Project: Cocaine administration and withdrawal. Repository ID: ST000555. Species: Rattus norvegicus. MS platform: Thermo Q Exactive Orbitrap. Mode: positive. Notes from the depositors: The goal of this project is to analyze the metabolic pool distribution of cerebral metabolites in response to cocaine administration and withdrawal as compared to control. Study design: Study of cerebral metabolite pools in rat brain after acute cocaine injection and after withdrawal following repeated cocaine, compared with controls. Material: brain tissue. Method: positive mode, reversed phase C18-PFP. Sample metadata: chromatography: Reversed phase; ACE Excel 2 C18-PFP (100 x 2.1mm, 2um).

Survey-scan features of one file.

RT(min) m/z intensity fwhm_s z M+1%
2.19 152.2 4.3e4 19 - -
2.19 678.2 3.5e4 4 - -
2.19 556.9 3.4e4 2 - -
2.19 576.3 2.9e4 2 - -
2.19 272.1 2.7e4 2 - -
2.19 255.3 2.6e4 7 - -
2.20 256.1 1.0e5 7 - -
2.20 416.1 6.8e4 2 - -
2.20 260.1 4.6e4 2 - -
2.20 277.0 4.2e4 2 - -
2.20 581.9 3.1e4 2 - -
2.20 370.4 2.7e4 3 - -
2.20 278.2 2.6e4 2 - -
2.20 323.3 3.6e4 4 - -
2.21 300.3 8.6e4 2 - -
2.21 599.3 3.4e4 2 - -
2.22 404.9 7.2e4 2 1 29
2.22 193.2 6.7e4 2 - -
2.22 515.1 2.6e4 4 - -
2.22 192.2 1.2e5 2 - -
2.22 354.1 6.6e4 2 1 32
2.22 427.2 5.5e4 3 - -
2.22 191.3 3.7e4 2 - -
2.22 340.3 3.5e4 4 - -
2.22 353.1 3.0e4 2 - -
2.22 832.8 2.5e4 3 - -
2.22 684.4 2.5e4 2 1 28
2.23 489.3 3.9e4 3 - -
2.23 372.0 2.7e4 6 - -
2.24 821.8 6.0e4 2 - -
2.24 412.1 5.0e4 2 - -
2.24 335.8 3.7e4 2 - -
2.24 318.0 3.6e4 2 - -
2.24 339.0 2.7e4 3 - -
2.24 820.6 5.9e4 2 - -
2.24 335.0 4.3e4 3 - -
2.24 264.9 3.3e4 2 - -
2.24 360.4 3.2e4 4 - -
2.24 715.4 3.0e4 4 1 61
2.24 393.8 2.9e4 3 - -
2.24 944.5 2.8e4 2 - -
2.24 841.0 2.7e4 1 1 79
2.24 516.6 2.6e4 2 - -
2.25 869.7 4.7e4 2 - -
2.25 509.5 8.7e4 3 1 29
2.25 430.9 6.8e4 3 1 42
2.25 313.1 2.5e4 4 - -
2.26 509.3 8.6e4 2 1 29
2.26 259.3 6.8e4 3 - -
2.26 164.1 5.7e4 3 - -
2.26 147.1 4.9e4 16 - -
2.26 829.4 2.8e4 3 - -
2.26 341.1 2.7e4 5 - -
2.27 553.3 7.6e4 2 1 15
2.27 359.4 4.6e4 3 - -
2.27 286.2 3.2e4 4 - -
2.27 614.7 2.8e4 3 - -
2.27 456.4 2.5e4 2 - -
2.28 295.1 5.0e4 2 - -
2.28 315.2 3.2e4 3 - -
2.28 452.3 2.6e4 2 - -
2.29 494.9 4.3e4 2 - -
2.29 596.6 3.8e4 2 - -
2.29 337.1 2.8e4 5 - -
2.31 225.1 3.8e4 3 - -
2.31 229.2 3.6e4 3 - -
2.31 515.9 3.0e4 3 - -
2.31 324.3 3.1e4 3 - -
2.31 400.2 2.7e4 6 - -
2.31 446.0 2.6e4 2 - -
2.32 611.7 4.2e4 3 - -
2.32 764.5 4.0e4 2 - -
2.32 722.2 3.9e4 2 - -
2.33 361.6 8.2e4 2 1 28
2.33 500.0 3.6e4 4 - -
2.33 855.9 2.9e4 3 - -
2.33 448.2 2.7e4 2 - -
2.33 329.1 2.5e4 14 - -
2.34 683.9 4.5e4 2 1 51
2.34 525.4 2.9e4 3 - -
2.34 296.2 2.9e4 2 - -
2.34 252.3 2.6e4 2 - -
2.35 300.4 7.3e4 1 - -
2.35 483.8 2.7e4 4 - -
2.35 582.2 2.7e4 4 - -
2.35 856.3 2.7e4 5 - -
2.35 249.2 6.9e4 9 - -
2.35 222.2 4.9e4 12 - -
2.35 194.1 3.7e4 10 - -
2.35 450.5 3.6e4 3 - -
2.35 161.2 3.2e4 19 - -
2.35 363.2 2.9e4 5 - -
2.36 206.1 6.5e4 2 - -
2.36 281.3 5.7e4 3 - -
2.36 460.3 5.5e4 3 - -
2.36 282.2 3.1e4 2 - -
2.36 798.4 2.7e4 3 - -
2.36 338.2 2.6e4 5 - -
2.37 805.4 4.3e4 4 1 61
2.37 572.1 4.2e4 4 - -
2.37 480.5 2.7e4 5 - -
2.37 274.0 5.8e4 2 - -
2.37 306.2 5.5e4 2 - -
2.37 479.9 5.1e4 2 - -
2.37 639.3 3.9e4 2 1 28
2.37 226.0 3.0e4 3 - -
2.38 176.1 6.0e4 2 - -
2.38 295.2 5.6e4 2 - -
2.38 488.0 4.0e4 2 1 41
2.38 444.1 2.9e4 8 - -
2.39 172.2 3.7e4 2 - -
2.39 754.4 3.1e4 3 - -
2.39 297.3 2.7e4 5 - -
2.40 214.0 4.5e4 2 - -
2.40 137.2 4.4e4 4 - -
2.40 426.2 3.5e4 2 1 45
2.40 576.7 2.7e4 2 - -
2.40 310.3 2.6e4 3 - -
2.40 287.1 2.8e4 6 - -
2.40 390.1 2.6e4 4 - -
2.41 209.2 3.1e4 13 - -
2.41 380.4 2.6e4 3 - -
2.42 199.1 8.9e4 14 - -
2.42 144.3 5.3e4 4 - -
2.42 241.2 5.1e4 5 - -
2.42 292.3 4.4e4 2 - -
2.42 303.3 2.9e4 3 - -
2.42 234.1 2.8e4 15 - -
2.42 231.1 2.8e4 5 - -
2.42 216.1 6.5e4 10 - -
2.42 553.3 4.9e4 2 - -
2.42 663.7 4.3e4 3 1 26
2.42 117.2 3.3e4 34 - -
2.42 829.3 2.8e4 2 - -
2.42 425.2 2.5e4 3 - -
2.43 267.2 5.2e4 2 - -
2.44 606.4 3.7e4 2 - -
2.44 319.3 3.5e4 3 - -
2.44 679.2 2.8e4 4 - -
2.44 605.8 2.5e4 5 - -
2.44 527.0 8.5e4 2 - -
2.44 87.2 5.3e4 20 - -
2.45 395.5 8.0e4 3 - -
2.45 575.6 6.0e4 3 - -
2.45 757.7 5.9e4 3 - -
2.45 228.2 4.4e4 15 - -
2.45 946.6 3.8e4 2 - -
2.45 430.0 3.0e4 2 - -
2.45 841.3 2.7e4 4 - -
2.45 113.2 2.5e4 28 - -
2.46 631.9 1.0e5 2 - -
2.46 732.1 6.9e4 3 - -
2.46 626.1 6.4e4 2 1 48
2.46 914.7 6.2e4 2 - -
2.46 371.1 5.6e4 11 - -
2.46 262.2 4.5e4 4 - -
2.46 947.1 4.5e4 2 - -
2.46 493.3 4.2e4 5 - -
2.46 591.3 3.8e4 3 - -
2.46 526.5 3.4e4 5 - -
2.46 428.7 2.9e4 2 - -
2.46 389.2 2.8e4 3 - -
2.46 412.4 2.6e4 3 - -
2.46 673.6 2.5e4 3 - -
2.47 758.0 7.4e4 3 - -
2.47 254.0 5.7e4 1 - -
2.47 370.2 5.1e4 6 - -
2.47 843.1 3.9e4 2 - -
2.47 283.2 3.8e4 3 - -
2.47 697.7 3.7e4 2 - -
2.47 709.2 3.7e4 1 - -
2.47 842.0 3.5e4 2 - -
2.47 305.3 3.4e4 4 - -
2.47 486.8 2.8e4 3 - -
2.47 237.1 8.6e4 2 1 22
2.47 224.2 5.3e4 3 - -
2.47 461.8 3.8e4 2 - -
2.47 259.2 3.1e4 6 - -
2.47 584.4 3.1e4 3 1 40
2.47 669.2 3.0e4 2 - -
2.47 607.9 2.9e4 5 - -
2.47 373.1 2.6e4 3 - -
2.48 813.0 6.9e4 2 1 68
2.48 314.2 6.2e4 2 - -
2.48 683.6 4.3e4 2 - -
2.48 650.8 4.2e4 2 - -
2.48 477.1 3.0e4 4 - -
2.48 794.2 2.8e4 4 - -
2.48 713.7 2.7e4 3 - -
2.49 596.3 6.9e4 2 - -
2.49 387.1 2.7e4 3 - -
2.49 537.4 7.7e4 2 - -
2.49 426.1 4.5e4 4 - -
2.49 576.5 3.3e4 2 - -
2.50 207.2 8.6e4 4 - -
2.50 439.6 3.8e4 2 - -
2.50 105.1 3.7e4 43 - -
2.50 213.1 2.9e4 13 - -
2.50 571.3 7.8e4 2 - -
2.50 218.1 6.3e4 2 - -
